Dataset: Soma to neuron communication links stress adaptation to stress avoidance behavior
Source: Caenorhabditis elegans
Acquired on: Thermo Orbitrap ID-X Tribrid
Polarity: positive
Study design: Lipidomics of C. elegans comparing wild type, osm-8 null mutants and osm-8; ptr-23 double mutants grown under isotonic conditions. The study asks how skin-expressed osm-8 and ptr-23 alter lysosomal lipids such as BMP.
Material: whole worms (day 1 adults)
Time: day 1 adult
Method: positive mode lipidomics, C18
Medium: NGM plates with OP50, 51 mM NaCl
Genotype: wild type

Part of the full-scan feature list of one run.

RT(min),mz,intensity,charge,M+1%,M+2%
8.38,348.2380,1.6e5,-,-,-
8.40,774.5044,1.8e5,1,59,-
8.43,868.5258,2.2e5,-,-,-
8.43,480.4774,1.7e5,-,-,-
8.45,853.0527,2.2e5,-,-,-
8.45,483.4195,2.1e5,-,-,-
8.45,447.3468,1.9e5,-,-,-
8.45,947.6856,1.8e5,1,72,-
8.48,686.4752,8.8e5,1,47,-
8.48,411.4196,6.4e5,1,33,-
8.48,814.5956,3.9e5,1,54,-
8.48,841.5593,2.8e5,2,106,-
8.50,830.5288,8.9e5,1,49,13
8.50,830.6359,4.3e5,-,-,-
8.50,830.4871,2.0e5,1,50,-
8.53,830.6206,1.2e6,1,43,11
8.53,830.5020,4.2e5,1,54,-
8.53,917.6731,2.1e5,1,73,-
8.53,830.6492,1.9e5,-,-,-
8.55,723.5880,6.3e5,1,35,-
8.55,760.5488,2.7e5,1,44,-
8.55,362.2979,1.9e5,2,60,-
8.58,1398.0193,6.1e5,1,103,43
8.60,1360.0034,4.5e5,1,90,38
8.60,1348.0039,4.0e5,1,68,-
8.60,1309.9886,3.2e5,1,82,49
8.60,1484.0692,3.1e5,1,96,59
8.60,788.5217,2.9e5,-,-,-
8.60,816.5414,1.9e5,-,-,-
8.63,800.5910,7.1e5,1,46,-
8.63,674.4753,5.0e5,1,38,-
8.63,856.5845,3.4e5,1,50,-
8.63,1466.0221,2.1e5,1,76,-
8.63,742.5818,1.6e5,-,-,-
8.63,692.5224,1.6e5,1,38,-
8.66,914.5749,9.0e5,1,57,15
8.66,858.4819,3.6e5,1,63,17
8.66,436.3420,3.1e5,-,-,-
8.66,812.5915,2.9e5,1,47,-
8.66,886.5130,2.0e5,-,-,-
8.66,408.2226,1.8e5,-,-,-
8.66,746.4731,1.7e5,-,-,-
8.68,776.5201,4.2e5,1,38,-
8.68,721.5850,2.9e5,1,43,-
8.71,838.6066,9.9e5,1,59,17
8.71,740.5227,2.2e5,1,49,-
8.73,712.4911,1.9e6,1,47,12
8.73,802.5354,1.7e6,-,-,-
8.73,732.5448,1.2e6,-,-,-
8.73,827.5549,5.4e5,-,-,-
8.73,780.6007,3.0e5,-,-,-
8.73,788.5911,2.8e5,1,45,-
8.73,780.5160,2.7e5,-,-,-
8.73,1492.0381,1.6e5,-,-,-
8.76,864.6213,7.2e5,1,63,23
8.78,828.5513,1.7e6,1,62,-
8.78,806.6326,1.6e5,-,-,-
8.81,810.5526,2.5e5,2,96,-
8.81,880.6622,2.2e5,1,35,-
8.83,816.5522,6.3e5,1,58,-
8.83,806.5189,4.1e5,-,-,-
8.83,792.4771,3.9e5,-,-,-
8.83,909.6700,1.7e5,1,81,-
8.86,893.6723,3.0e5,1,78,-
8.86,1199.3170,3.0e5,2,107,-
8.88,793.5942,6.5e5,-,-,-
8.88,804.0458,4.0e5,-,-,-
8.88,879.6590,3.2e5,-,-,-
8.88,1481.1055,2.8e5,1,73,-
8.91,850.6062,2.0e6,1,51,17
8.91,833.5777,3.3e5,-,-,-
8.93,792.5916,5.6e5,-,-,-
8.93,762.5639,2.9e5,-,-,-
8.93,1484.0679,2.8e5,1,85,-
8.93,888.6224,2.6e5,-,-,-
8.93,853.5545,2.1e5,-,-,-
8.96,1460.0689,3.4e5,1,85,-
8.96,1498.0844,2.7e5,1,102,-
8.99,752.5200,1.2e6,1,41,-
8.99,724.4911,9.5e5,1,41,-
8.99,788.5908,5.9e5,1,50,14
8.99,840.5508,5.3e5,1,50,-
8.99,728.5223,4.9e5,1,43,-
8.99,876.6221,2.8e5,1,56,19
8.99,730.5037,1.6e5,-,-,-
9.01,288.2533,2.6e5,-,-,-
9.01,334.2224,2.2e5,-,-,-
9.01,721.5854,2.0e5,1,46,-
9.06,856.5848,5.3e5,1,58,19
9.06,827.5561,2.4e5,-,-,-
9.06,316.2118,2.0e5,-,-,-
9.06,388.2694,2.0e5,-,-,-
9.09,662.4757,1.2e6,1,41,-
9.09,434.2748,1.7e5,-,-,-
9.11,802.5357,9.2e5,-,-,-
9.11,838.6068,5.4e5,1,56,-
9.11,768.5997,2.7e5,-,-,-
9.11,768.5897,2.2e5,-,-,-
9.14,790.5353,1.8e6,1,52,-
9.14,826.6068,1.2e6,1,57,15
9.14,374.2537,1.6e5,-,-,-
9.16,750.5068,1.7e6,1,51,-
9.16,1486.0844,3.0e5,1,95,43
9.16,320.2068,2.4e5,-,-,-
9.16,413.2661,1.9e5,1,37,-
9.16,1468.0379,1.7e5,1,85,-
9.19,814.6067,9.0e5,1,47,16
9.19,740.5217,5.9e5,1,46,-
9.19,723.5882,5.1e5,1,49,-
9.21,836.5911,5.9e5,1,55,-
9.21,346.2224,3.4e5,1,27,-
9.21,800.5200,3.4e5,1,54,-
9.21,406.2435,3.0e5,-,-,-
9.21,776.5913,3.0e5,1,62,-
9.21,1474.0842,2.7e5,1,98,-
9.21,350.2173,2.3e5,-,-,-
9.21,332.2068,2.0e5,-,-,-
9.24,586.5405,7.0e5,1,50,-
9.24,436.3421,4.1e5,1,36,-
9.24,380.2279,2.8e5,-,-,-
9.24,408.2591,2.4e5,-,-,-
9.24,823.5957,2.4e5,-,-,-
9.24,614.5719,2.3e5,1,40,-
9.24,439.4509,2.2e5,-,-,-
9.24,664.4942,2.1e5,1,38,-
9.24,392.2643,2.0e5,-,-,-
9.24,464.2853,1.8e5,-,-,-
9.26,712.4912,1.4e6,1,41,11
9.26,754.5380,1.0e6,1,46,-
9.26,885.5478,5.3e5,1,65,-
9.26,390.2486,3.0e5,-,-,-
9.26,625.5190,2.9e5,1,56,-
9.26,930.6063,2.7e5,1,49,-
9.26,404.2642,2.7e5,-,-,-
9.26,448.2904,2.5e5,-,-,-
9.26,907.5302,2.5e5,1,46,-
9.26,797.5791,2.1e5,-,-,-
9.26,719.5691,1.9e5,1,65,-
9.26,432.2591,1.7e5,-,-,-
9.29,420.2591,2.9e5,-,-,-
9.29,368.3886,2.2e5,-,-,-
9.29,306.1911,1.9e5,-,-,-
9.29,446.2747,1.8e5,-,-,-
9.29,288.1805,1.8e5,-,-,-
9.29,379.2159,1.7e5,-,-,-
9.31,716.5226,4.4e5,1,38,-
9.31,689.4944,3.0e5,-,-,-
9.34,738.5069,1.5e6,1,48,-
9.34,405.4454,1.4e6,1,28,-
9.34,854.5664,1.2e6,1,64,16
9.34,571.5295,1.0e6,1,39,-
9.34,588.5562,1.0e6,1,37,-
9.34,890.6379,8.8e5,1,55,17
9.34,866.6286,3.1e5,-,-,-
9.34,423.4560,3.1e5,1,31,-
9.34,616.5877,3.0e5,-,-,-
9.34,1274.0029,2.8e5,1,124,-
9.34,593.5114,1.9e5,-,-,-
9.36,554.4414,4.5e5,1,45,-
9.39,764.5224,1.0e6,1,50,-
9.39,791.5382,6.0e5,-,-,-
9.39,585.5087,3.6e5,1,28,-
9.39,652.4935,3.0e5,1,62,-
9.39,768.5075,2.9e5,-,-,-
9.39,768.5162,2.5e5,-,-,-
9.39,844.5841,2.0e5,-,-,-
9.41,802.5358,1.1e6,1,46,-
9.41,407.4246,7.1e5,1,36,-
9.41,442.4616,3.5e5,-,-,-
9.44,1207.8342,2.2e5,-,-,-
9.47,726.5060,9.5e5,1,39,-
9.49,923.6833,2.0e5,1,65,-
9.52,807.6114,9.9e5,-,-,-
9.52,805.9535,3.1e5,2,80,-
9.52,844.5253,2.5e5,1,65,-
9.54,1220.3420,4.1e5,2,186,-
9.54,427.4145,2.1e5,-,-,-
9.54,422.7619,1.8e5,2,56,-
9.57,818.0606,7.0e5,-,-,-
9.57,806.6475,6.1e5,-,-,-
9.57,907.6879,3.2e5,1,56,-
9.59,864.6216,1.8e6,1,52,-
9.59,650.4758,7.4e5,1,39,-
9.59,1494.0533,7.3e5,1,82,39
9.59,893.6731,3.3e5,1,59,-
9.59,1456.0372,2.4e5,1,83,-
9.59,776.5241,1.8e5,-,-,-
9.64,782.5314,3.9e5,-,-,-
9.64,783.5247,1.8e5,-,-,-
9.67,703.5748,2.1e6,1,47,13
9.67,783.6201,2.0e5,-,-,-
9.69,585.5090,1.9e5,-,-,-
9.72,816.5509,1.7e6,1,43,-
9.72,759.5869,1.6e6,1,40,10
9.72,802.6063,7.8e5,1,46,14
9.72,1450.0842,4.0e5,1,95,-
9.72,368.3886,3.7e5,-,-,-
9.72,570.5470,3.5e5,1,49,-
9.72,742.5607,3.3e5,1,30,-
9.72,1486.1054,2.4e5,1,81,-
9.74,766.5368,1.9e6,-,-,-
9.74,852.6220,8.8e5,1,57,-
9.74,1482.0540,1.8e5,-,-,-
9.80,819.5731,2.7e5,-,-,-
9.80,1462.0853,2.3e5,1,65,34
9.80,782.6305,1.8e5,-,-,-
9.82,714.5069,1.9e6,1,51,11
9.82,754.5379,1.4e6,1,44,-
9.82,840.6220,1.4e6,1,55,-
9.82,782.6056,5.0e5,1,28,-
9.82,782.5214,3.9e5,-,-,-
9.82,740.5195,3.1e5,1,55,-
9.82,1458.0526,2.3e5,1,74,39
9.82,776.5914,2.2e5,1,51,-
9.82,388.2330,1.7e5,-,-,-
9.85,676.4911,2.1e6,1,44,9
9.85,767.5402,9.6e5,-,-,-
9.85,460.3633,1.9e5,-,-,-
9.87,420.2592,2.4e5,-,-,-
9.90,850.6064,1.1e6,1,49,-
9.90,448.2906,1.8e5,-,-,-
9.92,854.5664,1.7e6,1,59,14
9.92,890.6378,1.1e6,1,54,19
9.92,814.5355,1.1e6,1,47,-
9.92,837.6115,3.5e5,1,53,-
9.92,879.6592,3.0e5,1,42,-
9.92,726.5298,2.8e5,1,43,-
9.92,602.5356,2.6e5,-,-,-
9.92,893.6742,1.8e5,-,-,-
9.92,392.2644,1.6e5,-,-,-
9.95,698.4988,4.4e5,1,50,-
9.95,742.5382,4.4e5,1,47,-
9.95,374.2537,1.9e5,-,-,-
9.95,828.6220,1.8e5,1,47,-
9.97,436.3421,3.3e5,1,34,-
9.97,406.2436,2.7e5,-,-,-
9.97,334.2224,2.2e5,-,-,-
9.97,790.6071,2.0e5,1,51,36
9.97,408.2591,1.8e5,-,-,-
10.00,790.5378,5.2e5,1,55,-
10.00,689.4948,2.5e5,1,30,-
10.00,302.1961,2.0e5,-,-,-
10.00,360.2381,1.7e5,-,-,-
10.00,413.2661,1.6e5,-,-,-
10.02,752.5220,4.3e5,1,40,-
10.02,858.6001,2.9e5,1,48,-
10.02,288.2533,2.2e5,-,-,-
10.02,332.2067,2.0e5,-,-,-
10.02,640.5879,1.7e5,1,51,-
10.02,388.2693,1.7e5,-,-,-
10.05,703.5748,1.1e6,1,45,10
10.05,778.5366,4.6e5,1,51,-
10.05,814.6072,3.2e5,1,50,-
10.05,1470.0534,1.7e5,1,114,46
10.07,802.6064,8.3e5,1,48,14
10.07,1482.0534,8.2e5,1,100,58
10.07,1476.0063,8.2e5,1,99,45
10.07,1488.1001,8.0e5,1,98,44
10.07,706.5385,5.6e5,1,43,11
10.07,760.4883,4.2e5,1,46,-
10.07,1494.0526,2.6e5,1,82,-
10.07,1464.0065,1.8e5,1,81,-
10.10,427.2512,2.8e5,-,-,-
10.10,744.5975,1.9e5,-,-,-
10.12,840.6219,1.4e6,1,59,20
10.12,730.5381,1.3e6,1,44,-
10.12,841.5697,4.0e5,1,42,-
10.15,782.5213,4.3e5,1,42,-
10.15,587.3435,1.8e5,1,40,-
10.17,786.5036,4.1e5,1,53,18
10.17,604.3697,3.0e5,1,40,-
10.17,794.5300,2.9e5,-,-,-
10.20,758.5695,1.7e6,1,47,13
10.20,735.6009,4.7e5,1,58,-
10.22,852.6218,1.7e6,1,54,13
10.22,794.5201,6.1e5,1,38,-
10.22,794.6310,2.1e5,-,-,-
10.25,816.5508,2.1e6,1,54,-
10.25,704.5248,2.1e5,-,-,-
10.25,881.6737,1.7e5,1,77,-
10.28,683.4642,1.8e5,1,55,-
10.30,742.5290,2.9e5,-,-,-
10.30,880.5905,1.7e5,1,55,-
10.33,792.5516,1.2e6,-,-,-
10.33,828.6218,8.9e5,1,50,12
10.33,818.5696,4.2e5,-,-,-
10.33,1496.0668,1.9e5,1,99,50
10.33,770.5227,1.9e5,-,-,-
10.35,752.5222,2.0e6,1,45,-
10.35,469.4977,1.7e5,-,-,-
10.35,916.5897,1.6e5,-,-,-
10.38,664.4912,1.5e6,1,35,9
10.38,714.5067,1.1e6,1,45,10
10.38,808.6244,4.8e5,-,-,-
10.38,724.4892,2.2e5,1,31,-
10.40,858.5994,4.0e5,1,46,-
10.40,1472.0687,4.0e5,1,78,47
10.40,808.5208,3.1e5,1,57,58
10.40,896.6934,1.7e5,1,39,-
10.43,733.5852,6.4e5,1,44,-
10.43,726.5072,6.2e5,1,40,14
10.43,925.6996,2.1e5,1,48,-
10.43,909.7062,2.0e5,1,50,-
10.43,1223.3639,1.9e5,2,141,-
10.43,831.0681,1.9e5,-,-,-
10.45,808.6487,4.1e5,-,-,-
10.45,819.5736,3.8e5,2,82,-
10.45,809.6263,3.1e5,-,-,-
10.45,846.5398,2.1e5,1,50,-
10.45,808.5061,1.7e5,-,-,-
10.48,706.5381,9.9e5,1,42,11
10.48,1484.0688,6.1e5,1,95,-
10.48,895.6899,3.5e5,-,-,-
10.50,730.5379,6.1e5,1,40,-
10.50,746.6509,4.1e5,1,44,-
10.50,439.4509,3.2e5,1,30,-
10.53,768.5538,1.3e6,1,56,-
10.53,421.4404,4.4e5,1,29,-
10.53,1446.0521,3.4e5,1,96,50
10.53,423.4197,1.7e5,-,-,-
10.55,770.6061,5.5e5,-,-,-
10.55,805.5730,2.1e5,-,-,-
10.58,828.6220,1.8e6,-,-,-
10.58,790.5379,1.0e6,1,60,-
10.58,816.5514,6.1e5,1,59,-
10.58,770.5087,3.7e5,1,50,-
10.58,830.6275,3.1e5,-,-,-
10.58,871.6890,1.9e5,-,-,-
10.61,1464.1001,6.3e5,1,93,45
10.61,771.6093,4.4e5,-,-,-
10.61,857.6750,3.2e5,1,54,-
10.61,782.0600,2.8e5,-,-,-
10.61,853.6244,1.9e5,-,-,-
10.66,829.6252,8.7e5,-,-,-
10.66,690.5070,5.4e5,1,46,-
10.66,1470.1930,2.5e5,1,83,-
10.68,737.6405,7.2e5,-,-,-
10.68,760.6279,4.3e5,1,39,-
10.68,852.6216,3.7e5,-,-,-
10.71,790.6067,4.9e5,1,55,-
10.71,1484.0689,4.6e5,1,88,45
10.71,344.2067,1.6e5,-,-,-
10.73,756.5542,7.6e5,1,61,-
10.73,346.2224,3.3e5,1,24,-
10.73,736.4884,2.2e5,-,-,-
10.73,350.2172,2.0e5,-,-,-
10.73,388.2693,1.8e5,-,-,-
10.76,1472.0691,4.4e5,1,98,56
10.76,364.2330,2.5e5,-,-,-
10.76,334.2224,2.4e5,-,-,-
10.76,739.5983,2.3e5,1,50,-
10.76,390.2486,2.3e5,-,-,-
10.76,408.2591,1.9e5,-,-,-
10.76,257.1383,1.8e5,-,-,-
10.78,1490.1151,4.1e5,1,97,41
10.78,436.3421,3.9e5,1,24,-
10.78,664.4913,3.2e5,1,45,-
10.78,404.2642,1.9e5,-,-,-
10.81,780.5519,1.8e6,1,45,-
10.81,1498.0847,5.0e5,1,83,-
10.81,1454.0225,2.1e5,1,91,46
10.81,762.5045,2.1e5,1,54,-
10.81,1460.0691,2.0e5,1,87,48
10.83,816.6224,1.5e6,1,53,16
10.83,856.5822,5.2e5,1,52,16
10.86,1492.0380,4.9e5,1,91,46
10.88,720.5540,1.0e6,1,44,14
10.88,792.5917,7.6e5,1,53,18
10.88,892.6533,6.1e5,1,51,17
10.88,758.5326,2.0e5,1,45,-
10.91,774.5039,6.6e5,1,51,14
10.91,854.6378,2.9e5,1,66,-
10.93,840.6227,2.7e5,1,51,-
10.93,804.5515,2.4e5,1,42,-
10.93,1480.0382,2.3e5,1,93,-
10.96,654.5092,1.1e6,1,48,12
10.96,1006.7663,1.8e5,1,52,-
10.98,866.6378,1.7e6,1,49,15
10.98,830.5662,1.7e6,1,53,-
10.98,728.5225,1.6e6,1,47,11
10.98,808.6342,3.5e5,-,-,-
10.98,751.6197,2.7e5,-,-,-
10.98,631.4964,2.1e5,-,-,-
10.98,673.5426,2.1e5,-,-,-
10.98,814.6069,1.6e5,-,-,-
11.01,756.5536,1.9e6,1,45,-
11.01,586.4384,1.1e6,1,38,-
11.01,719.5421,2.0e5,-,-,-
11.01,1235.8652,1.9e5,2,119,-
11.03,741.5256,1.3e6,-,-,-
11.03,825.5744,2.5e5,2,91,-
11.03,820.5042,2.0e5,-,-,-
11.06,820.6352,1.5e6,1,46,-
11.06,820.6252,8.0e5,-,-,-
11.06,821.6281,7.5e5,-,-,-
11.09,718.5376,4.4e5,-,-,-
11.09,832.0763,4.2e5,2,80,-
11.09,907.6893,4.0e5,1,53,-
11.09,1241.3636,2.6e5,2,194,-
11.09,921.7037,2.6e5,1,84,-
